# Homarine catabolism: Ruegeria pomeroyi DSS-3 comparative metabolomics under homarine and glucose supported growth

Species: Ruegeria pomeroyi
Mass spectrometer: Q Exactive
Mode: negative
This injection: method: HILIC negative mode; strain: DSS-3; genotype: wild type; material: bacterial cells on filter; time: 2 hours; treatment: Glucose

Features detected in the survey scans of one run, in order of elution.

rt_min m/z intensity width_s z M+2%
11.83 97.0394 1.1e5 27 - -
11.83 691.2188 7.5e4 10 - -
11.83 117.0909 6.8e4 21 - -
11.85 399.1543 1.1e5 10 - -
11.85 355.1534 1.0e5 9 - -
11.87 389.1259 9.2e4 10 - -
11.88 352.1457 3.6e5 12 - -
11.88 161.0449 7.4e4 36 - -
11.90 522.1843 1.2e5 8 - -
11.90 416.1447 1.0e5 13 - -
11.90 113.0344 4.8e4 20 - -
11.91 61.0040 5.5e4 10 - -
11.93 375.1307 1.3e5 9 - -
11.93 100.9449 9.6e4 22 - -
11.93 208.0198 8.5e4 17 - -
11.93 190.0726 6.2e4 6 - -
11.93 104.0341 5.7e4 12 - -
11.95 115.0056 5.9e4 17 - -
11.95 134.0713 5.8e4 23 - -
11.95 341.1089 4.9e4 24 - -
11.95 108.9950 4.1e4 13 - -
11.95 160.0609 3.4e4 9 - -
11.96 208.9341 9.6e4 37 - -
11.98 486.1865 1.5e5 10 - -
11.98 154.0109 9.9e4 4 - -
11.98 341.9927 5.6e4 15 - -
11.98 110.9841 4.3e4 20 - -
11.99 152.0455 5.3e4 12 - -
11.99 227.2012 4.8e4 4 - -
12.01 112.0140 4.2e4 19 - -
12.04 154.0112 1.5e5 12 - -
12.04 301.0653 8.5e4 16 - -
12.04 87.0187 5.4e4 7 - -
12.04 210.9311 4.8e4 26 - -
12.04 119.0239 4.0e4 11 - -
12.06 115.0389 3.5e5 10 - -
12.06 383.9728 8.5e4 11 - -
12.06 194.0039 5.9e4 12 - -
12.07 305.9954 9.3e4 12 - -
12.09 147.0288 3.0e5 38 - -
12.09 155.9460 1.5e5 47 - -
12.09 78.9578 6.4e4 16 - -
12.09 78.9176 5.3e4 88 - -
12.09 216.0885 4.2e4 9 - -
12.09 190.0729 4.0e4 14 - -
12.11 214.0812 1.1e5 13 - -
12.11 127.0502 4.4e4 30 - -
12.13 312.8994 4.6e4 24 - -
12.14 199.1698 6.1e4 38 - -
12.14 89.0132 4.7e4 10 - -
12.16 174.9539 3.0e5 55 - -
12.16 66.0085 1.2e5 13 - -
12.16 234.9212 6.3e4 31 - -
12.16 138.0298 3.7e4 22 - -
12.17 174.0399 2.2e5 8 - -
12.17 233.9239 1.1e5 29 - -
12.17 108.0555 5.8e4 27 - -
12.17 144.9745 3.8e4 22 - -
12.17 136.9356 3.5e4 22 - -
12.19 131.0353 1.7e5 21 - -
12.19 96.9836 1.4e5 97 - -
12.19 235.9532 9.0e4 62 - -
12.19 61.0164 8.9e4 5 - -
12.19 313.9310 6.4e4 25 - -
12.19 202.0727 5.0e4 22 - -
12.19 129.0182 4.7e4 14 - -
12.21 292.8914 1.5e5 30 - -
12.21 171.0055 5.5e4 8 - -
12.21 61.0266 4.9e4 4 - -
12.21 103.9977 4.5e4 44 - -
12.21 370.8685 4.4e4 26 - -
12.21 239.1398 3.8e4 11 - -
12.21 200.0936 3.4e4 10 - -
12.24 304.1150 9.8e4 11 - -
12.24 296.0863 9.7e4 10 - -
12.24 286.9119 5.0e4 25 - -
12.24 140.0454 3.4e4 10 - -
12.26 61.0007 2.4e5 24 - -
12.26 234.9321 6.5e4 34 - -
12.26 172.0620 5.8e4 22 - -
12.26 157.0112 4.0e4 20 - -
12.26 94.0285 3.8e4 35 - -
12.28 194.9392 1.8e5 86 - -
12.28 112.0141 5.3e4 14 - -
12.29 310.9019 2.2e5 34 1 -
12.29 71.0125 5.7e4 13 - -
12.33 120.0370 8.5e4 9 - -
12.33 323.0285 6.2e4 14 - -
12.33 177.0398 5.3e4 21 - -
12.33 300.9042 3.8e4 13 - -
12.34 77.0533 2.9e5 8 - -
12.34 102.0264 8.0e4 15 - -
12.34 99.0075 6.6e4 12 - -
12.34 173.0097 4.6e4 15 - -
12.34 139.0503 4.1e4 8 - -
12.34 156.9540 4.0e4 9 - -
12.38 159.0290 3.8e4 8 - -
12.42 192.9973 7.0e4 11 - -
12.44 170.0088 6.8e4 8 - -
12.46 61.0155 7.9e4 27 - -
12.46 167.9963 5.9e4 6 - -
12.46 195.0292 5.5e4 13 - -
12.46 134.9720 4.6e4 31 - -
12.48 233.0775 5.2e4 8 - -
12.48 61.0264 4.6e4 14 - -
12.48 163.0239 4.0e4 12 - -
12.49 61.0167 1.4e5 11 - -
12.49 132.8667 4.7e4 38 - -
12.51 61.0358 9.2e4 13 - -
12.51 68.9945 4.4e4 11 - -
12.51 283.6373 4.3e4 121 - -
12.51 138.0298 3.5e4 17 - -
12.53 116.0341 4.5e4 47 - -
12.53 152.0455 4.2e4 6 - -
12.55 166.9953 7.2e4 11 - -
12.55 123.8906 3.3e4 31 - -
12.56 227.2012 5.3e4 26 - -
12.56 297.1069 5.2e4 12 - -
12.56 140.9849 3.3e4 11 - -
12.58 275.1249 3.0e5 13 1 -
12.58 172.0620 5.9e4 8 - -
12.58 146.0237 3.9e4 29 - -
12.59 171.1381 5.2e4 130 - -
12.61 98.0235 2.0e5 89 - -
12.61 198.0779 7.0e4 24 - -
12.61 161.0457 6.0e4 15 - -
12.61 311.9015 4.3e4 8 - -
12.61 204.9127 3.5e4 14 - -
12.61 88.0391 3.4e4 4 - -
12.63 67.0289 4.5e4 13 - -
12.63 68.9945 3.9e4 40 - -
12.64 134.0461 1.6e5 27 - -
12.64 415.1104 5.5e4 11 - -
12.64 221.1543 4.3e4 26 - -
12.64 481.0961 4.1e4 14 - -
12.66 193.0347 1.3e5 18 - -
12.66 161.0083 5.9e4 5 - -
12.66 473.0826 5.2e4 6 - -
12.66 397.1129 5.2e4 17 - -
12.66 61.0257 4.3e4 22 - -
12.66 228.0695 4.3e4 6 - -
12.66 129.0546 3.9e4 11 - -
12.67 399.1544 6.1e4 11 - -
12.67 459.1135 4.7e4 11 - -
12.69 375.1310 2.5e5 15 - -
12.69 416.1447 2.1e5 13 - -
12.69 389.1259 1.1e5 11 - -
12.69 178.0713 4.9e4 6 - -
12.71 375.1185 6.7e4 12 - -
12.73 61.0011 2.1e5 11 - -
12.74 87.0075 1.1e5 13 - -
12.74 61.0167 1.1e5 9 - -
12.74 61.0261 6.1e4 20 - -
12.74 415.1411 4.3e4 10 - -
12.74 128.0091 4.2e4 40 - -
12.74 134.9595 4.0e4 55 - -
12.74 164.0456 4.0e4 21 - -
12.76 214.0805 1.2e5 50 - -
12.76 185.0028 4.5e4 6 - -
12.76 374.1276 4.0e4 11 - -
12.78 123.0188 3.5e4 22 - -
12.79 103.0025 1.9e5 11 - -
12.81 163.0239 4.2e4 17 - -
12.81 210.0781 3.5e4 10 - -
12.81 98.0348 3.3e4 9 - -
12.82 134.0164 7.7e4 6 - -
12.82 75.9933 4.6e4 7 - -
12.82 134.9720 4.5e4 31 - -
12.84 426.0223 1.1e5 25 - -
12.84 175.0240 9.6e4 9 - -
12.84 322.0445 6.9e4 15 - -
12.84 61.0166 6.2e4 15 - -
12.86 244.9055 4.0e4 8 - -
12.88 90.9701 3.1e5 69 - -
12.88 121.0283 1.9e5 13 - -
12.88 122.0347 1.3e5 8 - -
12.88 61.0073 5.2e4 41 - -
12.89 130.0399 1.5e5 6 - -
12.89 119.0602 4.6e4 11 - -
12.89 181.0134 4.2e4 11 - -
12.89 107.0371 3.6e4 8 - -
12.89 120.0190 3.3e4 12 - -
12.91 115.0025 2.5e5 16 - -
12.92 89.0231 7.6e4 34 - -
12.94 252.9302 3.5e4 9 - -
12.96 71.0126 6.7e4 54 - -
12.98 136.0505 2.5e5 31 - -
12.98 159.0667 1.5e5 51 - -
12.98 97.0395 1.0e5 24 - -
12.98 122.9664 9.5e4 26 - -
12.98 80.0105 8.8e4 53 - -
12.98 177.0773 8.6e4 14 - -
12.98 182.0123 4.1e4 5 - -
12.98 84.9894 4.0e4 54 - -
12.98 191.0932 3.8e4 10 - -
12.98 132.0191 3.5e4 9 - -
12.99 66.0085 1.4e5 6 - -
12.99 149.0459 1.0e5 15 - -
12.99 161.0459 7.8e4 5 - -
12.99 172.0620 6.5e4 28 - -
12.99 210.0781 6.1e4 5 - -
12.99 116.0242 5.6e4 25 - -
12.99 160.0620 5.3e4 15 - -
12.99 166.0613 5.1e4 27 - -
12.99 135.0301 4.9e4 7 - -
12.99 121.0432 4.7e4 29 - -
12.99 185.0823 4.1e4 9 - -
12.99 164.0820 4.0e4 8 - -
12.99 161.0824 4.0e4 27 - -
12.99 193.0722 3.4e4 13 - -
12.99 205.0726 3.3e4 8 - -
13.01 61.0269 4.1e4 10 - -
13.03 84.0190 5.2e4 9 - -
13.03 110.0428 4.9e4 18 - -
13.03 226.8480 4.3e4 24 - -
13.03 135.0553 3.9e4 16 - -
13.04 100.9843 1.8e5 136 - -
13.04 482.1020 1.1e5 15 - -
13.04 115.0056 5.6e4 20 - -
13.04 127.0502 4.2e4 6 - -
13.04 203.0932 3.6e4 7 - -
13.06 61.0166 8.6e4 10 - -
13.07 105.9347 4.5e4 12 - -
13.07 154.9812 3.8e4 10 - -
13.09 233.9239 4.5e4 24 - -
13.09 174.9675 4.2e4 7 - -
13.09 82.9597 3.8e4 14 - -
13.09 211.2770 3.4e4 7 - -
13.09 262.9070 3.4e4 23 - -
13.11 72.9918 4.3e4 34 - -
13.11 100.0028 3.6e4 35 - -
13.13 116.0341 5.2e4 80 - -
13.13 123.0188 4.1e4 37 - -
13.13 146.0238 3.5e4 13 - -
13.16 137.0345 8.1e4 60 - -
13.16 61.0161 6.4e4 28 - -
13.16 108.0555 6.0e4 34 - -
13.16 140.0455 5.1e4 42 - -
13.16 135.0665 4.0e4 27 - -
13.16 120.0191 3.8e4 11 - -
13.18 246.9296 8.6e4 44 - -
13.18 222.9145 8.4e4 37 - -
13.18 166.9565 7.3e4 67 - -
13.18 61.0261 3.9e4 11 - -
13.19 180.9573 1.3e5 66 - -
13.19 289.0331 6.5e4 18 - -
13.21 191.0931 3.8e4 13 - -
13.24 134.0712 6.6e4 26 - -
13.24 259.0224 3.9e4 23 - -
13.24 82.0479 3.7e4 14 - -
13.26 164.0456 5.4e4 37 - -
13.26 76.9901 5.0e4 82 - -
13.28 146.0713 8.3e4 9 - -
13.28 113.0344 6.0e4 26 - -
13.28 190.0727 5.4e4 33 - -
13.28 312.9012 4.5e4 29 - -
13.28 200.0936 4.5e4 24 - -
13.28 126.0297 4.5e4 13 - -
13.28 164.0819 4.3e4 21 - -
13.28 107.0370 4.0e4 15 - -
13.28 300.9040 3.9e4 37 - -
13.28 132.0192 3.5e4 7 - -
13.28 191.0567 3.3e4 14 - -
13.29 235.1210 6.0e4 103 - -
13.31 120.0555 2.5e5 46 - -
13.31 130.0399 1.7e5 42 - -
13.31 147.0666 1.4e5 26 - -
13.31 138.0662 1.1e5 15 - -
13.31 140.9645 1.1e5 67 - -
13.31 187.0618 1.0e5 6 - -
13.31 144.0556 8.7e4 30 - -
13.31 202.0728 6.7e4 44 - -
13.31 119.0239 6.5e4 18 - -
13.31 160.0507 6.3e4 15 - -
13.31 184.0620 5.8e4 25 - -
13.31 133.0590 5.2e4 9 - -
13.31 146.0349 5.2e4 37 - -
13.31 150.0299 5.0e4 47 - -
13.31 216.0885 4.9e4 24 - -
13.31 185.0824 4.9e4 6 - -
13.31 89.0132 4.2e4 14 - -
13.31 156.0557 4.2e4 9 - -
13.31 183.0668 4.0e4 27 - -
13.31 228.0887 4.0e4 13 - -
13.31 108.0384 3.6e4 17 - -
13.31 179.0567 3.6e4 5 - -
13.31 221.1542 3.4e4 43 - -
13.32 148.0506 2.3e5 42 - -
13.32 133.0508 1.5e5 33 - -
13.32 189.0774 8.5e4 22 - -
13.32 173.0459 6.5e4 38 - -
13.32 210.0780 4.8e4 18 - -
13.32 178.9332 3.6e4 34 - -
13.36 162.9591 1.4e5 52 - -
13.36 473.2824 3.7e4 24 - -
13.36 294.9034 3.3e4 33 - -
13.37 156.9426 1.2e5 121 - -
13.37 228.9315 1.0e5 54 - -
13.37 234.9321 5.7e4 43 - -
13.37 148.9609 5.3e4 58 - -
13.39 188.9386 1.0e5 66 - -
13.39 129.0545 3.7e4 53 - -
13.42 280.9051 3.8e4 31 - -
13.44 199.1698 5.0e4 63 - -
13.47 144.9744 5.2e4 68 - -
13.47 72.9918 4.2e4 15 - -
13.47 89.0132 3.6e4 11 - -
13.49 214.0805 1.1e5 53 - -
13.49 61.0140 6.4e4 27 - -
13.49 138.0298 4.2e4 24 - -
13.49 146.0349 3.8e4 20 - -
13.49 156.0558 3.4e4 11 - -
13.51 244.9056 3.8e4 34 - -
13.52 68.9945 4.6e4 24 - -
13.54 118.0398 1.8e5 29 - -
13.54 171.0667 1.7e5 48 - -
13.54 131.0353 1.7e5 10 - -
13.54 204.9126 5.5e4 70 - -
13.54 135.0553 5.2e4 27 - -
13.54 201.0774 4.9e4 37 - -
13.54 119.0603 4.3e4 21 - -
13.54 139.0502 4.3e4 19 - -
13.54 368.0392 4.2e4 16 - -
13.54 239.1399 3.7e4 50 - -
13.54 262.9069 3.3e4 11 - -
13.56 92.0241 3.3e5 11 - -
13.56 163.0616 2.2e5 48 - -
13.56 134.0349 2.1e5 11 - -
13.56 124.0505 1.5e5 48 - -
13.56 107.0239 1.4e5 52 - -
13.56 175.0617 1.4e5 9 - -
13.56 157.0509 1.3e5 10 - -
13.56 108.0191 1.2e5 17 - -
13.56 125.0345 9.9e4 12 - -
13.56 90.0085 9.3e4 9 - -
13.56 111.0188 9.2e4 15 - -
13.56 122.9664 9.2e4 45 - -
13.56 69.0081 8.2e4 10 - -
13.56 67.0289 7.7e4 17 - -
13.56 76.9867 7.3e4 5 - -
13.56 152.0455 6.4e4 17 - -
13.56 127.0501 6.2e4 32 - -
13.56 94.0285 5.1e4 30 - -
13.56 84.0190 5.0e4 6 - -
13.56 110.0236 3.6e4 14 - -
13.61 367.0356 3.4e5 15 - -
13.61 95.0238 1.4e5 43 - -
13.61 389.0178 5.2e4 15 - -
13.61 100.0028 3.3e4 10 - -
13.62 226.8480 4.4e4 33 - -
13.64 200.9856 9.2e4 10 - -
13.64 61.0165 6.4e4 6 - -
13.64 233.9238 3.3e4 13 - -
13.65 61.0269 3.8e4 11 - -
13.67 275.0884 9.6e4 9 - -
13.69 259.0223 1.3e5 14 - -
13.70 164.0820 3.9e4 9 - -
13.72 74.9925 2.5e5 131 - -
13.72 118.9408 6.1e4 15 - -
13.72 116.9583 4.3e4 21 - -
13.72 173.9863 3.9e4 7 - -
13.74 61.0168 8.5e4 6 - -
13.80 244.9055 3.5e4 5 - -
13.82 61.0166 9.6e4 12 - -
13.84 527.9579 1.1e5 25 1 -
13.84 402.9947 3.8e4 20 - -
13.89 134.0713 7.2e4 10 - -
13.89 505.9881 5.8e4 18 - -
13.89 202.0727 5.6e4 16 - -
13.89 123.0187 5.5e4 10 - -
13.89 117.0909 4.6e4 16 - -
13.89 313.9311 3.8e4 14 - -
13.90 150.9696 1.1e5 12 - -
13.90 338.0664 6.7e4 16 - -
13.90 170.9583 4.8e4 4 - -
13.90 224.9059 4.6e4 8 - -
13.90 192.9098 3.7e4 12 - -
13.92 168.9626 3.5e5 11 - -
13.92 158.9336 9.3e4 13 - -
13.92 228.0695 3.8e4 9 - -
13.95 116.9273 2.6e5 63 - -
13.95 129.0910 8.2e4 8 - -
13.95 238.8910 8.2e4 5 - -
13.97 194.9052 1.8e5 9 - -
13.97 140.0455 5.2e4 15 - -
13.97 138.0298 4.5e4 16 - -
13.97 117.9275 3.6e4 14 - -
13.98 348.9024 8.9e4 5 - -
13.98 336.8587 8.8e4 11 - -
13.98 184.9849 6.3e4 6 - -
13.98 203.0560 4.2e4 5 - -
13.98 134.9149 3.8e4 6 - -
14.00 270.9254 3.4e5 7 - -
14.00 252.9146 3.3e5 7 - -
14.00 148.0506 2.6e5 12 - -
14.00 171.0667 2.3e5 10 - -
14.00 122.0348 2.2e5 8 - -
14.00 162.0664 1.6e5 10 - -
14.00 125.0345 1.2e5 8 - -
14.00 214.0805 1.2e5 12 - -
